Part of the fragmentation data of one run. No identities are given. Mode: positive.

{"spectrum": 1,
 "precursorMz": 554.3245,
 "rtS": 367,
 "masses": [176.1071,183.1488,186.0929,187.1439,197.1290,209.1032,215.1389,221.1285,222.1321,227.1140,228.1154,231.1126,233.1650,242.1863,243.1336,249.0967,249.1235,250.1262,261.1594,267.1091,277.1183,338.1447,342.2404,344.1918,349.7253,350.2276,356.1553,357.1616,390.2014,391.2058,407.2651,469.2383,470.2417,491.2491,519.2451,527.2580],
 "heights": [30,10,9,20,14,16,32,84,10,100,14,46,9,9,42,10,44,11,10,28,26,16,8,17,12,8,51,10,32,8,8,21,10,8,12,11]}

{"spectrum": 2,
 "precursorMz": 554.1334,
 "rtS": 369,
 "masses": [176.1071,187.1435,197.1287,209.1026,215.1390,221.1022,221.1283,222.1307,227.1140,228.1162,231.1130,232.1158,233.1642,243.1350,244.1374,249.0980,249.1227,250.1261,261.1588,267.1083,277.1181,321.1237,338.1453,344.1869,356.1557,357.1571,362.2050,380.1920,390.2005,463.2507,469.2393,470.2425,491.2492,499.2631,503.2858,527.2589],
 "heights": [34,22,12,13,29,9,89,15,100,20,46,8,12,45,9,16,57,13,12,31,25,8,17,20,71,11,7,14,39,8,32,8,9,11,11,11]}

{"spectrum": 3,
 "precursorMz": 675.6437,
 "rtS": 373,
 "masses": [169.0968,203.1389,217.1337,229.1180,245.1276,300.1917,301.1948,316.1649,376.1857,388.1502,447.2595,448.2614,473.2399,544.2737,666.0277],
 "heights": [9,5,4,13,6,100,18,5,9,4,20,5,8,7,5]}

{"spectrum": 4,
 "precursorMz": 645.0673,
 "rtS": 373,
 "masses": [169.0963,175.1086,185.1655,199.1822,213.1592,219.1503,220.1534,227.1751,244.1282,245.1333,247.1444,248.1467,269.1743,283.0586,283.1312,288.1908,300.1916,301.1936,315.2065,326.2437,327.2463,346.2099,351.2502,360.2275,361.2290,401.2739,445.3159,447.2582,459.2968,460.1597,473.3110,474.3135,555.2391,572.3829,573.2466,631.3479],
 "heights": [5,5,5,5,10,33,6,17,36,7,100,24,7,6,4,7,12,4,8,19,4,4,5,89,23,7,13,7,7,6,48,10,5,10,9,5]}

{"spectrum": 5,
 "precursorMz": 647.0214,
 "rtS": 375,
 "masses": [175.1080,199.1802,213.1599,219.1494,220.1524,227.1752,244.1292,245.1314,247.1443,248.1472,288.1915,315.2061,326.2431,346.2113,360.2278,361.2307,401.2755,445.3153,459.2961,460.1656,473.3109,474.3147,572.3787,573.2498],
 "heights": [4,6,12,29,5,20,45,6,92,13,8,5,12,5,100,19,6,11,6,5,37,12,10,10]}

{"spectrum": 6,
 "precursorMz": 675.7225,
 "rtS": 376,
 "masses": [169.0975,203.1391,229.1177,245.1277,300.1917,301.1947,316.1653,360.2281,376.1859,388.1494,447.2586,448.2614,473.2374,473.3147,544.2758],
 "heights": [6,6,17,9,100,19,6,6,9,8,31,5,7,5,7]}

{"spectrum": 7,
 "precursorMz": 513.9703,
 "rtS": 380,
 "masses": [171.1130,181.0965,188.0711,189.0741,199.1070,199.1800,205.0967,206.0995,213.1266,227.1751,228.1793,238.1187,256.1292,258.1453,276.1341,277.1389,284.1959,289.1881,298.2122,299.2156,311.1711,327.1666,327.2024,328.2064,329.1819,338.1937,355.1969,356.1989,369.2855,397.2804,398.2385,398.2803,426.2335,426.2697,427.2342,468.2772],
 "heights": [8,7,75,18,14,51,82,9,9,100,19,37,58,9,57,10,7,7,83,16,7,9,67,16,12,8,60,14,14,11,25,9,35,9,17,15]}

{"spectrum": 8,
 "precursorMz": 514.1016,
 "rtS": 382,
 "masses": [188.0706,189.0740,199.1077,199.1802,205.0975,206.1005,227.1757,228.1783,230.1501,238.1187,239.1208,256.1289,258.1452,276.1337,277.1375,289.1880,298.2124,299.2147,327.1655,327.2017,328.2044,355.1964,356.2001,369.2128,369.2846,397.2791,398.2402,426.2336,427.2377,468.2791],
 "heights": [66,16,12,44,76,11,76,14,7,33,9,60,10,50,9,8,100,15,9,59,14,65,17,8,11,16,18,39,10,7]}

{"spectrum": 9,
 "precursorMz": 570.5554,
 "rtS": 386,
 "masses": [184.0735,199.1833,229.1525,258.1089,283.0593,394.1960,412.2086,413.2118,452.2405,453.2423,516.3043,534.3173,535.3214,552.3290,553.3291],
 "heights": [100,8,8,6,7,5,44,9,37,12,15,56,13,57,16]}

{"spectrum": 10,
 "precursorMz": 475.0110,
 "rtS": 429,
 "masses": [159.0918,169.0977,170.1006,188.0708,189.0738,201.1238,205.0967,206.1022,217.1329,223.1267,229.1183,230.1215,235.1084,245.1285,246.1221,254.1879,255.1344,263.1037,282.1806,283.1843,292.1290,299.2013,316.1658,317.1708,326.1694,330.1803,351.2015,360.1518,369.2115,376.1856,387.2024,388.1484,397.2076,431.1951,432.1972,473.2384],
 "heights": [8,55,11,100,27,14,61,11,13,10,40,8,15,19,9,15,12,9,31,11,65,8,34,9,10,8,19,15,21,28,8,17,10,10,8,19]}

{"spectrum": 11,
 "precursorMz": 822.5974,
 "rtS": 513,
 "masses": [188.0553,236.1102,237.1136,275.0849,293.0976,293.1316,294.1004,294.1342,295.1301,311.1070,332.1091,380.1647,398.1756,506.1942,512.1690,530.1797,567.2085,568.2123,585.2216,586.2253,587.2208,603.2308],
 "heights": [5,50,10,4,79,100,15,14,6,16,6,14,12,7,8,7,36,11,62,22,4,9]}

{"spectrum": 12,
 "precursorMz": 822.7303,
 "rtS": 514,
 "masses": [188.0550,232.0833,236.1103,237.1131,275.0870,293.0979,293.1320,294.1009,294.1337,295.1284,311.1080,312.1120,332.1069,380.1634,381.1655,398.1739,506.1931,512.1713,524.2048,530.1813,567.2101,568.2133,569.2071,585.2219,586.2247,587.2222,603.2314],
 "heights": [10,6,71,11,6,99,100,12,20,4,28,6,6,17,5,14,7,8,4,9,47,15,4,74,25,13,9]}

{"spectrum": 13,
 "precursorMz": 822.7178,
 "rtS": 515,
 "masses": [188.0559,232.0804,236.1103,237.1134,293.0974,293.1317,294.1009,294.1342,295.1305,311.1075,332.1082,380.1634,381.1648,398.1731,506.1938,512.1696,530.1797,567.2097,568.2136,585.2210,586.2239,587.2222,603.2322],
 "heights": [10,5,68,11,85,100,14,23,4,29,5,13,6,15,7,6,7,44,15,82,23,5,8]}

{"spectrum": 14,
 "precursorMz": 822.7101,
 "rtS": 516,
 "masses": [188.0555,236.1100,237.1137,275.0871,293.0976,293.1314,294.0998,294.1353,295.1350,311.1090,332.1057,380.1634,398.1736,506.1927,512.1700,530.1831,567.2091,568.2122,569.2115,585.2205,586.2232,587.2226,603.2326,604.2352],
 "heights": [7,68,10,4,100,97,10,16,5,22,6,14,14,6,7,7,47,14,4,85,31,10,9,5]}

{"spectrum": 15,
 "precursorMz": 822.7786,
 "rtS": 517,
 "masses": [188.0558,236.1103,237.1147,265.1366,275.0854,293.0978,293.1319,294.1022,294.1343,311.1080,332.1108,380.1600,389.1536,398.1735,399.1774,433.2502,506.1934,512.1710,524.2019,530.1841,567.2102,568.2105,569.2166,585.2198,586.2240,587.2139,603.2348,605.2320,678.8675,686.3725,725.9074,804.2955],
 "heights": [7,58,14,7,6,88,100,19,22,20,11,19,6,9,8,6,10,6,7,9,27,12,6,75,21,7,12,6,7,6,6,6]}

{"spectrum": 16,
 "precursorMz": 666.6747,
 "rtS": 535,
 "masses": [250.1261,251.1288,266.1221,278.1207,279.1221,296.1304,353.2306,354.1875,372.1979,396.1987,397.1970,400.1924,402.2079,414.2096,418.2037,442.2043,460.2140,490.2606,498.2291,499.2340,516.2400,517.2451,558.2990,568.3109,576.3097,594.3229,595.3279,612.3337,613.3346,614.3440,630.3437,631.3468,637.3424,648.3546,649.3568,650.3565],
 "heights": [100,14,10,27,6,8,7,9,20,15,6,6,11,10,8,9,19,7,30,12,23,7,8,6,8,18,13,41,24,7,49,24,7,32,18,7]}

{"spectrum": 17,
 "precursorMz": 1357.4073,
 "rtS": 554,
 "masses": [163.0602,177.0377,203.1800,321.0805,322.0847,325.1129,339.0918,398.1740,405.3511,423.3615,424.3645,441.3719,442.3751,443.3773,459.3827,501.1434,581.3820,599.3931,600.3965,601.3941,617.4026,618.4047,635.4125,636.4164,797.4636,798.4672,959.5204,960.5244,961.5228],
 "heights": [7,5,4,15,4,11,14,6,6,73,24,100,36,7,4,6,9,34,13,5,19,13,26,11,8,6,30,18,7]}

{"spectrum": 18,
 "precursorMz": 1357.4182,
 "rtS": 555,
 "masses": [163.0607,177.0420,203.1794,293.1306,294.1382,303.0730,321.0798,325.1101,339.0911,340.0946,380.1644,398.1733,405.3519,423.3607,424.3657,425.3713,441.3726,442.3752,443.3766,460.3864,501.1418,581.3831,599.3923,600.3973,617.4030,618.4032,635.4130,636.4183,795.3369,797.4663,798.4692,903.1067,959.5212,960.5220,961.5284,1127.3586],
 "heights": [5,5,7,16,5,5,17,8,15,7,6,45,8,70,19,5,100,38,5,8,8,5,36,22,24,14,32,15,6,8,10,5,81,54,14,6]}

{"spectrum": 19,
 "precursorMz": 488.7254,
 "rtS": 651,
 "masses": [146.0819,158.0825,161.0960,172.0990,185.1345,188.0925,197.1336,199.1494,203.1049,203.1422,213.1629,219.1021,233.1514,238.1453,256.1558,257.1540,328.2263,336.2130,346.2359,347.2398,357.2409,364.2464,374.2312,375.2351,382.3112,383.3120,392.2429,393.2451,439.2860,452.3128,453.3181,457.2900,470.3248,471.3288,472.3330,474.3225],
 "heights": [60,8,11,8,8,8,8,8,7,11,14,7,9,8,14,10,8,10,26,21,9,38,39,9,30,10,30,12,9,17,13,9,100,31,9,9]}

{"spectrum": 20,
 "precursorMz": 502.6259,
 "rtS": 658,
 "masses": [159.1175,160.0972,161.0996,173.1346,185.1332,187.1481,202.1069,207.0997,215.1440,233.1153,233.1545,239.1436,249.1124,270.1686,271.1737,296.1843,308.1845,310.1983,343.1898,350.2304,360.2501,378.2634,379.2679,388.2486,389.2495,406.2585,407.2624,484.3416,485.3435],
 "heights": [7,100,14,5,5,5,22,5,6,4,6,6,5,8,7,4,4,4,5,5,4,54,14,5,7,24,8,15,12]}

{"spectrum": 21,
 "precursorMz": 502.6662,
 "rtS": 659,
 "masses": [159.1188,160.0973,161.1006,163.1129,172.0974,175.1474,187.1483,197.1322,202.1080,203.1084,215.1432,270.1685,308.1831,336.2182,360.2529,378.2631,379.2650,388.2452,406.2584,407.2614,484.3401,485.3442],
 "heights": [5,100,8,4,4,5,7,6,15,4,7,9,5,4,5,45,12,5,29,9,20,5]}

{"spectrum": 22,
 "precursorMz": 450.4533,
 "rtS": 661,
 "masses": [235.2047,278.2481,279.2512,309.2424,310.2458],
 "heights": [7,27,7,100,31]}

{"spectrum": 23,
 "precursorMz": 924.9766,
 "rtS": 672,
 "masses": [287.1629,332.2211,350.2327,396.3264,440.3160,441.3022,458.3254,459.3282,476.3362,477.3404,516.3672,517.3709,851.8245,873.9860],
 "heights": [4,6,5,5,9,8,58,25,100,31,30,8,5,4]}

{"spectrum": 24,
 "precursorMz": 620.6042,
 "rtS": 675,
 "masses": [195.1036,249.1191,250.1267,251.1302,266.1203,268.1355,276.1415,278.1224,279.1233,296.1322,354.1892,370.1840,372.1973,373.2021,382.1848,384.1950,396.1986,403.2141,412.1876,414.2072,424.1970,442.2018,460.2115,516.3681,517.3709,518.3710,530.2694,548.2797,566.2924,567.2974,584.3018,585.3038,586.3102,602.3134,603.3179,604.3189],
 "heights": [7,5,56,10,15,7,5,11,9,6,17,10,20,7,5,6,17,5,6,11,6,7,9,100,50,18,6,7,26,8,29,11,10,51,14,9]}

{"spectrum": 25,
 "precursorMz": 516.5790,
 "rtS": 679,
 "masses": [163.1148,184.0742,187.1103,187.1521,199.1485,201.1634,203.1420,203.1825,205.1584,213.1276,215.1422,233.1528,235.0985,237.1620,248.1020,251.1774,255.1345,263.1313,266.1133,268.1331,273.1484,293.2267,311.2393,343.1887,357.2033,401.1923,419.2026,420.2050,421.2760,439.2825,453.2967,457.2934,458.2966,475.3044,497.2881,498.2263],
 "heights": [15,23,15,27,19,31,18,21,24,25,18,22,24,33,15,23,15,25,15,16,17,15,20,33,16,30,100,27,15,42,17,36,26,18,30,15]}

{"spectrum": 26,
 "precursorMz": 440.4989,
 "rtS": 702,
 "masses": [243.2318,268.2632,299.2583,300.2614],
 "heights": [10,5,100,22]}

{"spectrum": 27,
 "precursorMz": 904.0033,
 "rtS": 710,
 "masses": [311.2578,312.2614,391.2228,434.2661,435.2693,452.2766,453.2791,454.2828],
 "heights": [52,12,6,18,7,100,21,6]}

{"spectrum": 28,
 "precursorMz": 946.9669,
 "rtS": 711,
 "masses": [311.2578,312.2611,391.2225,434.2653,435.2681,452.2759,453.2793,454.2858],
 "heights": [50,13,8,16,8,100,22,4]}

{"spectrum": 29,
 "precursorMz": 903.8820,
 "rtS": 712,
 "masses": [216.0627,311.2578,312.2602,391.2236,434.2657,435.2721,452.2763,453.2802,454.2858],
 "heights": [4,37,10,6,17,6,100,25,5]}

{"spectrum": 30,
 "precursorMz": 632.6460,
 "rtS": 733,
 "masses": [222.0939,250.1263,251.1290,252.1221,278.1216,279.1236,296.1318,320.1326,352.1727,354.1882,396.1978,397.2021,414.2083,424.1914,442.2038,443.2068,460.2150,542.3082,560.3169,578.3284,579.3318,596.3379,597.3414,614.3488,615.3513],
 "heights": [12,100,10,5,22,6,6,5,4,6,8,4,5,10,14,6,11,5,5,11,5,18,8,12,4]}

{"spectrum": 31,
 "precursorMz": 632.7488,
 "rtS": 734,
 "masses": [222.0942,250.1263,251.1287,252.1215,278.1210,279.1242,296.1324,320.1317,352.1733,396.1973,414.2090,424.1946,425.1973,442.2037,443.2073,460.2144,461.2173,542.3096,560.3170,561.3190,578.3292,579.3318,596.3381,597.3434,614.3503,615.3522],
 "heights": [15,100,16,6,35,6,7,7,5,8,8,10,4,20,7,16,5,5,12,5,8,4,25,10,13,5]}

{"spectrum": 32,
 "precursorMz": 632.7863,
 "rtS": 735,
 "masses": [222.0947,250.1263,251.1290,252.1226,276.1418,278.1210,279.1246,296.1307,384.1992,396.1984,414.2081,424.1945,442.2036,443.2069,460.2142,461.2172,542.3080,560.3186,578.3287,579.3295,596.3394,597.3431,614.3497,615.3527],
 "heights": [14,100,13,5,4,28,6,4,4,8,7,13,19,5,15,4,5,11,10,6,26,11,15,6]}

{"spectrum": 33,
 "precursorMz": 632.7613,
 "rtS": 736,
 "masses": [222.0947,250.1259,251.1290,278.1209,279.1227,296.1300,354.1877,396.1981,424.1926,442.2047,443.2073,460.2147,461.2179,560.3179,561.3201,578.3287,579.3292,596.3380,597.3405,614.3498,615.3530],
 "heights": [10,100,11,29,4,6,5,9,9,19,5,14,5,12,5,15,6,24,12,16,7]}

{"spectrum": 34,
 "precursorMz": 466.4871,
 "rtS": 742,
 "masses": [251.2359,325.2730,326.2759],
 "heights": [6,100,33]}

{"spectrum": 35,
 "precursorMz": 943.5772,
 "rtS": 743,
 "masses": [216.0633,306.2795,325.2734,326.2755,337.2741,338.2769,448.2795,460.2806,461.2872,466.2916,467.2949,478.2918,479.2934,480.2991,505.2547,743.3964,943.5691],
 "heights": [5,5,35,11,26,11,8,17,5,37,12,100,25,7,7,4,4]}

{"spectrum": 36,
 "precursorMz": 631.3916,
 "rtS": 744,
 "masses": [250.1265,251.1290,252.1235,266.1211,267.1272,268.1373,278.1212,279.1244,296.1314,354.1874,372.1982,382.1841,384.1989,396.1974,402.2050,414.2108,424.1928,442.2011,443.2040,460.2135,461.2175,542.3073,560.3170,578.3271,579.3307,596.3400,597.3408,598.3456,614.3481,615.3520],
 "heights": [100,17,5,7,4,9,24,6,7,18,11,6,6,5,4,10,6,14,5,20,7,5,8,15,9,22,15,6,21,11]}

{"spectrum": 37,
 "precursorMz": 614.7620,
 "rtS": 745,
 "masses": [165.1263,189.1277,222.0947,250.1261,251.1283,266.1203,268.1359,278.1208,279.1226,296.1318,337.2716,354.1880,372.1988,384.1955,396.1972,400.1992,414.2090,424.1888,430.2029,432.2167,442.2037,443.2075,460.2139,461.2183,478.2924,479.2921,520.3351,578.3282,579.3290,596.3391,597.3423],
 "heights": [6,4,4,100,17,7,12,17,7,8,7,13,15,5,4,5,6,6,4,5,10,4,21,5,28,8,12,18,8,28,9]}

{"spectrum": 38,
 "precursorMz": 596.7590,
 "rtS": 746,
 "masses": [212.1295,250.1264,251.1294,278.1218,337.2734,338.2765,354.1852,372.1981,400.1899,414.2096,433.7183,460.2098,560.3245,578.3295,579.3364],
 "heights": [6,46,8,10,100,17,7,6,6,6,5,6,6,6,6]}

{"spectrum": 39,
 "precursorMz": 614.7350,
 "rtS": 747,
 "masses": [165.1263,250.1262,251.1292,252.1224,266.1206,267.1284,268.1367,278.1204,279.1239,296.1303,354.1873,355.1908,358.1827,372.1985,373.2005,382.1821,384.1986,396.1983,414.2083,424.1931,442.2038,443.2060,460.2140,461.2170,472.2503,520.3383,542.3064,560.3165,561.3200,578.3289,579.3316,596.3394,597.3419,598.3430],
 "heights": [4,100,21,6,6,5,4,29,7,9,17,4,6,16,5,4,6,12,6,8,12,4,18,5,4,13,5,10,4,21,12,33,19,5]}

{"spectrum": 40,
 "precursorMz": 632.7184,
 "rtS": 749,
 "masses": [250.1266,251.1293,266.1207,268.1360,278.1212,279.1237,296.1315,354.1883,372.1989,396.1985,414.2087,424.1931,442.2042,460.2147,461.2176,560.3183,578.3293,579.3318,596.3399,597.3423,614.3510,615.3531],
 "heights": [100,14,6,6,26,5,5,13,13,6,8,4,11,20,6,8,21,8,37,13,30,13]}

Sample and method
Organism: Sorangium cellulosum
Mass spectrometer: maXis 4G
Run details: extract: culture extract; strain: So ceGT47; method: SPL-MS2; medium: A medium
Study: Sorangium cellulosum So ce38 and So ceGT47, various media, auto-MS2 and SPL-MS2
Tags: myxobacteria, Sorangium cellulosum, SPL-MS2
